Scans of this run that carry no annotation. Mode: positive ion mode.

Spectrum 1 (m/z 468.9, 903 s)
89.1 = 58 / 133.2 = 41 / 177.3 = 14 / 239.4 = 11 / 283.5 = 100 / 284.5 = 10 / 343.5 = 4 / 451.8 = 11 / 468.9 = 4

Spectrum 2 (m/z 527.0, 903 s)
89.1 = 74 / 130.2 = 9 / 133.2 = 77 / 134.2 = 5 / 173.5 = 17 / 177.3 = 19 / 221.4 = 4 / 239.4 = 4 / 283.5 = 5 / 327.5 = 100 / 328.5 = 23 / 509.9 = 6 / 510.9 = 4 / 527.0 = 15

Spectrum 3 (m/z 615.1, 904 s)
87.1 = 4 / 89.1 = 100 / 90.2 = 4 / 90.8 = 4 / 114.7 = 4 / 133.2 = 98 / 134.2 = 6 / 173.5 = 6 / 173.5 = 6 / 173.6 = 4 / 177.3 = 24 / 178.3 = 5 / 214.9 = 4 / 221.4 = 9 / 265.4 = 5 / 318.9 = 4 / 327.5 = 5 / 371.6 = 8 / 415.7 = 97 / 416.7 = 27 / 451.9 = 3 / 539.9 = 4 / 598.1 = 11 / 615.1 = 55

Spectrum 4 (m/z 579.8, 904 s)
82.2 = 4 / 98.0 = 4 / 101.1 = 3 / 107.8 = 4 / 111.7 = 4 / 173.5 = 44 / 244.5 = 4 / 269.1 = 4 / 282.6 = 9 / 292.8 = 5 / 295.6 = 8 / 296.6 = 5 / 310.6 = 10 / 323.7 = 6 / 324.6 = 5 / 487.0 = 4 / 503.7 = 40 / 504.7 = 26 / 535.8 = 23 / 536.8 = 12 / 579.8 = 100 / 580.0 = 11 / 580.1 = 8 / 580.1 = 11

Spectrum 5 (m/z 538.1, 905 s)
173.5 = 23 / 173.5 = 5 / 281.6 = 33 / 282.6 = 79 / 282.6 = 31 / 283.6 = 100 / 284.6 = 12 / 299.6 = 28 / 300.6 = 36 / 301.6 = 5 / 397.3 = 3

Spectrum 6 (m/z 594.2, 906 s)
86.9 = 3 / 89.0 = 3 / 89.1 = 7 / 106.8 = 3 / 111.1 = 3 / 133.2 = 5 / 160.7 = 4 / 173.5 = 3 / 173.5 = 27 / 173.6 = 5 / 185.4 = 3 / 233.5 = 3 / 256.8 = 3 / 282.5 = 3 / 309.6 = 27 / 310.6 = 89 / 310.6 = 26 / 311.6 = 100 / 311.6 = 7 / 312.6 = 8 / 327.7 = 23 / 328.7 = 28 / 329.7 = 5 / 496.0 = 3

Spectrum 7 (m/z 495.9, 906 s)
89.1 = 59 / 133.2 = 48 / 173.5 = 6 / 173.5 = 6 / 177.3 = 12 / 197.4 = 4 / 239.4 = 4 / 283.5 = 100 / 303.6 = 8 / 361.6 = 5 / 363.6 = 18 / 364.7 = 6 / 385.7 = 5 / 395.7 = 3 / 399.7 = 6 / 427.7 = 4 / 445.8 = 8 / 446.8 = 3 / 477.8 = 9 / 478.8 = 4 / 479.9 = 8 / 495.9 = 6

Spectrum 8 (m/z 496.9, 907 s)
89.1 = 56 / 130.2 = 5 / 133.2 = 49 / 173.5 = 8 / 177.3 = 14 / 195.3 = 3 / 239.4 = 3 / 283.5 = 100 / 284.5 = 15 / 479.9 = 7 / 496.9 = 5

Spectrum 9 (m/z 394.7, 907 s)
89.1 = 47 / 107.2 = 4 / 133.2 = 25 / 151.2 = 4 / 173.5 = 4 / 177.3 = 7 / 195.3 = 100 / 196.3 = 7 / 377.7 = 4

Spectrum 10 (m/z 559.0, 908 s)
72.0 = 21 / 74.9 = 26 / 78.2 = 24 / 81.2 = 32 / 97.2 = 27 / 133.2 = 41 / 155.2 = 83 / 173.5 = 36 / 173.5 = 100 / 177.3 = 25 / 179.3 = 48 / 211.3 = 72 / 217.0 = 25 / 263.5 = 28 / 299.6 = 72 / 300.6 = 35 / 312.4 = 26 / 312.5 = 24 / 313.6 = 54 / 396.1 = 25 / 398.5 = 25 / 429.4 = 25

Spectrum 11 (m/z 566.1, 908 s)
173.5 = 20 / 281.6 = 17 / 282.6 = 65 / 282.6 = 36 / 283.6 = 92 / 283.6 = 14 / 284.6 = 57 / 299.6 = 22 / 300.6 = 36 / 301.6 = 23 / 309.6 = 18 / 310.6 = 43 / 310.6 = 34 / 311.6 = 100 / 311.6 = 17 / 312.6 = 72 / 327.7 = 15 / 328.7 = 39 / 329.7 = 25 / 538.1 = 18 / 550.1 = 4

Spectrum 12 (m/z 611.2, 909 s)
173.5 = 5 / 173.5 = 11 / 281.6 = 23 / 282.6 = 64 / 283.6 = 12 / 299.6 = 31 / 300.6 = 8 / 309.6 = 23 / 310.6 = 57 / 311.6 = 3 / 311.6 = 14 / 327.7 = 28 / 328.7 = 5 / 566.1 = 100 / 567.1 = 45

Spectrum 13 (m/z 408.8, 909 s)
89.1 = 53 / 107.2 = 5 / 130.2 = 5 / 133.2 = 33 / 151.2 = 5 / 173.5 = 24 / 177.3 = 6 / 195.3 = 100 / 196.3 = 8 / 197.4 = 3 / 391.7 = 5

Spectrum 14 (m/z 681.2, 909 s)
92.3 = 5 / 94.8 = 5 / 99.4 = 5 / 108.8 = 5 / 116.9 = 5 / 148.3 = 6 / 150.4 = 6 / 171.1 = 5 / 173.5 = 25 / 173.5 = 25 / 183.3 = 5 / 194.2 = 6 / 213.2 = 5 / 225.0 = 6 / 257.4 = 6 / 266.3 = 6 / 383.5 = 8 / 409.1 = 5 / 435.5 = 6 / 439.6 = 26 / 440.6 = 14 / 495.8 = 100 / 496.8 = 25 / 551.9 = 69 / 552.9 = 18 / 592.4 = 6 / 608.0 = 71 / 608.7 = 6 / 609.0 = 26 / 664.1 = 76 / 665.1 = 41

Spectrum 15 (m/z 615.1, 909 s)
89.1 = 99 / 90.2 = 3 / 95.2 = 4 / 130.2 = 8 / 133.2 = 89 / 162.7 = 4 / 173.3 = 3 / 173.5 = 34 / 177.3 = 29 / 184.3 = 3 / 214.5 = 3 / 221.4 = 7 / 223.9 = 4 / 225.3 = 4 / 246.0 = 4 / 248.1 = 4 / 259.4 = 4 / 303.7 = 4 / 331.3 = 3 / 371.6 = 4 / 391.4 = 4 / 415.7 = 100 / 416.7 = 16 / 598.1 = 4 / 615.1 = 49

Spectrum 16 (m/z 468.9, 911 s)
89.1 = 77 / 90.2 = 3 / 130.2 = 9 / 133.2 = 65 / 173.5 = 13 / 177.3 = 15 / 195.3 = 4 / 239.4 = 15 / 283.5 = 100 / 284.5 = 13 / 343.5 = 4 / 384.5 = 4 / 451.8 = 10 / 468.9 = 6

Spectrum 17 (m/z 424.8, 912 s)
89.1 = 64 / 133.2 = 53 / 151.2 = 5 / 170.3 = 4 / 173.5 = 4 / 173.5 = 4 / 177.3 = 7 / 195.3 = 11 / 239.4 = 100 / 240.4 = 8 / 282.6 = 4 / 343.5 = 100 / 384.5 = 5 / 407.7 = 9 / 424.6 = 4

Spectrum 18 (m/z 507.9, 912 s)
69.7 = 5 / 74.8 = 5 / 87.1 = 7 / 113.0 = 6 / 116.2 = 6 / 129.5 = 5 / 153.4 = 5 / 159.9 = 5 / 168.7 = 6 / 173.5 = 29 / 173.5 = 14 / 507.9 = 100 / 507.9 = 11

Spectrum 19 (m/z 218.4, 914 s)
60.7 = 2 / 69.0 = 3 / 71.2 = 3 / 74.9 = 3 / 76.6 = 3 / 87.9 = 3 / 88.2 = 14 / 89.6 = 3 / 92.0 = 2 / 102.2 = 3 / 106.2 = 6 / 111.5 = 2 / 114.2 = 3 / 131.2 = 3 / 136.1 = 3 / 154.6 = 3 / 173.5 = 12 / 173.5 = 12 / 178.3 = 3 / 200.4 = 7 / 215.9 = 3 / 218.4 = 100

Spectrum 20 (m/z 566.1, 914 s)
281.6 = 28 / 282.6 = 100 / 283.6 = 21 / 299.6 = 25 / 300.6 = 6 / 309.6 = 29 / 310.6 = 99 / 311.6 = 22 / 327.7 = 25 / 328.7 = 6 / 566.1 = 58

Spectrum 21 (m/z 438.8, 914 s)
89.1 = 52 / 133.2 = 44 / 151.2 = 5 / 177.3 = 9 / 195.3 = 3 / 239.4 = 100 / 240.4 = 7 / 357.5 = 5 / 421.8 = 6

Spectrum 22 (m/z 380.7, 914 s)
67.8 = 4 / 68.2 = 4 / 71.2 = 4 / 74.9 = 3 / 89.1 = 61 / 97.8 = 4 / 107.2 = 5 / 109.0 = 3 / 130.2 = 7 / 133.2 = 29 / 140.2 = 4 / 149.1 = 4 / 151.2 = 5 / 173.5 = 19 / 173.5 = 22 / 177.3 = 6 / 189.2 = 4 / 195.3 = 100 / 196.3 = 5 / 216.2 = 4 / 238.5 = 4 / 257.3 = 4 / 363.7 = 11

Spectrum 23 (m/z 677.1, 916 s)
173.5 = 8 / 173.5 = 10 / 233.4 = 100 / 234.4 = 17 / 283.5 = 4 / 677.2 = 3

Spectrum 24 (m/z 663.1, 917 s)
93.7 = 5 / 122.1 = 4 / 129.6 = 4 / 143.0 = 4 / 173.5 = 43 / 233.4 = 98 / 234.4 = 14 / 258.6 = 4 / 283.5 = 5 / 352.3 = 5 / 383.5 = 7 / 439.6 = 36 / 495.8 = 100 / 551.9 = 55 / 608.0 = 65 / 643.0 = 5

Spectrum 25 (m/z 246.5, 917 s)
57.1 = 7 / 65.5 = 3 / 70.1 = 5 / 88.2 = 14 / 88.2 = 3 / 102.2 = 3 / 106.2 = 5 / 115.7 = 3 / 133.5 = 2 / 173.5 = 6 / 173.5 = 16 / 190.5 = 2 / 204.2 = 3 / 228.5 = 10 / 240.3 = 3 / 246.5 = 5 / 246.5 = 100

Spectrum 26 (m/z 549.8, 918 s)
74.1 = 2 / 75.9 = 2 / 86.4 = 2 / 92.2 = 2 / 168.8 = 2 / 173.5 = 3 / 173.5 = 6 / 196.8 = 2 / 203.3 = 2 / 222.9 = 2 / 239.0 = 2 / 250.7 = 2 / 375.6 = 2 / 393.9 = 2 / 435.7 = 6 / 447.7 = 3 / 521.8 = 7 / 522.8 = 3 / 526.7 = 2 / 549.8 = 4 / 549.8 = 100 / 550.0 = 14

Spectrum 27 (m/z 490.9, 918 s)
121.2 = 5 / 139.2 = 6 / 173.5 = 9 / 227.4 = 7 / 229.4 = 3 / 243.4 = 100 / 244.4 = 13 / 273.4 = 11

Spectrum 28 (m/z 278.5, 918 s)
56.1 = 3 / 56.2 = 3 / 57.3 = 4 / 61.0 = 3 / 111.4 = 3 / 124.6 = 3 / 151.2 = 16 / 166.3 = 39 / 173.5 = 10 / 201.2 = 27 / 219.3 = 100 / 278.5 = 56

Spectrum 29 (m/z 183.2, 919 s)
55.8 = 4 / 57.0 = 9 / 58.9 = 3 / 60.0 = 30 / 66.3 = 4 / 70.7 = 3 / 81.2 = 3 / 88.7 = 4 / 99.8 = 4 / 101.1 = 26 / 108.9 = 3 / 114.1 = 32 / 117.1 = 5 / 119.1 = 100 / 129.1 = 9 / 132.1 = 5 / 140.1 = 4 / 142.1 = 5 / 142.1 = 88 / 146.8 = 4 / 146.8 = 5 / 146.9 = 6 / 146.9 = 4 / 152.2 = 3 / 155.1 = 11 / 173.5 = 4

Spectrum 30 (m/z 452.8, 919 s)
89.1 = 40 / 130.2 = 5 / 133.2 = 34 / 151.2 = 5 / 173.5 = 4 / 173.5 = 3 / 177.3 = 7 / 195.3 = 4 / 197.4 = 3 / 239.4 = 100 / 240.4 = 9 / 435.8 = 4

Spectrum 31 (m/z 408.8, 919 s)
89.1 = 39 / 107.2 = 3 / 133.2 = 25 / 151.2 = 6 / 173.5 = 5 / 177.3 = 4 / 195.3 = 100 / 196.3 = 8 / 391.7 = 4

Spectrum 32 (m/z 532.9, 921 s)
89.1 = 8 / 94.5 = 5 / 97.2 = 10 / 108.9 = 5 / 109.4 = 5 / 109.4 = 6 / 115.9 = 5 / 125.2 = 9 / 147.0 = 6 / 150.5 = 5 / 151.2 = 8 / 153.6 = 5 / 173.5 = 100 / 176.2 = 6 / 181.6 = 5 / 183.0 = 5 / 184.1 = 7 / 241.4 = 6 / 259.4 = 12 / 260.4 = 17 / 313.6 = 16 / 314.6 = 20 / 378.2 = 5 / 445.7 = 7 / 482.9 = 6 / 498.9 = 24 / 499.9 = 10

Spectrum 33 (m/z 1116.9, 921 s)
122.2 = 4 / 143.8 = 4 / 146.9 = 5 / 156.2 = 5 / 156.5 = 4 / 173.5 = 5 / 173.5 = 7 / 173.5 = 10 / 173.5 = 43 / 173.6 = 11 / 173.6 = 6 / 282.6 = 5 / 283.4 = 5 / 299.0 = 6 / 346.5 = 6 / 468.0 = 6 / 569.9 = 100 / 570.9 = 90 / 611.0 = 7

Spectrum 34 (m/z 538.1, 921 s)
173.5 = 3 / 225.3 = 3 / 281.6 = 32 / 282.6 = 100 / 283.6 = 22 / 299.6 = 34 / 300.6 = 8 / 537.9 = 28 / 538.1 = 24

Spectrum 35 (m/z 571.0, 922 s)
87.1 = 5 / 89.1 = 99 / 90.2 = 4 / 133.2 = 81 / 134.2 = 6 / 173.5 = 16 / 177.3 = 30 / 221.4 = 6 / 239.4 = 4 / 283.5 = 5 / 327.5 = 8 / 371.6 = 100 / 372.6 = 26 / 554.0 = 6 / 571.0 = 29

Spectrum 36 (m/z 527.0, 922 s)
89.1 = 61 / 130.2 = 6 / 133.2 = 61 / 134.2 = 4 / 173.5 = 10 / 177.3 = 14 / 221.4 = 4 / 239.4 = 4 / 283.5 = 3 / 327.5 = 100 / 328.5 = 19 / 509.9 = 6 / 527.0 = 14

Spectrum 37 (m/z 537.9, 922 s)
281.6 = 39 / 282.6 = 100 / 283.6 = 11 / 299.6 = 39 / 300.6 = 5 / 537.9 = 17 / 538.1 = 47

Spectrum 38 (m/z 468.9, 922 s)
89.1 = 62 / 130.2 = 3 / 133.2 = 41 / 177.3 = 16 / 195.3 = 4 / 239.4 = 10 / 283.5 = 100 / 284.5 = 11 / 451.8 = 6 / 468.9 = 5

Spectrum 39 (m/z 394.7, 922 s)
89.1 = 43 / 107.2 = 3 / 130.2 = 4 / 133.2 = 26 / 151.2 = 5 / 173.5 = 12 / 173.5 = 3 / 177.3 = 6 / 195.3 = 100 / 196.3 = 8 / 377.7 = 4

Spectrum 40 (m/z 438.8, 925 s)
89.1 = 49 / 130.2 = 6 / 133.2 = 41 / 151.2 = 5 / 173.5 = 5 / 177.3 = 7 / 195.3 = 5 / 239.4 = 100 / 240.4 = 9 / 357.5 = 5 / 421.8 = 5

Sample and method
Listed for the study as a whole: Synechococcus, environmental samples
Mass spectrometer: Orbitrap ID-X
Extract: PPL solid-phase extraction
Method: Orbitrap ID-X, positive mode, MS2
Title: DOM Interlab-LCMS 2021 - lab13
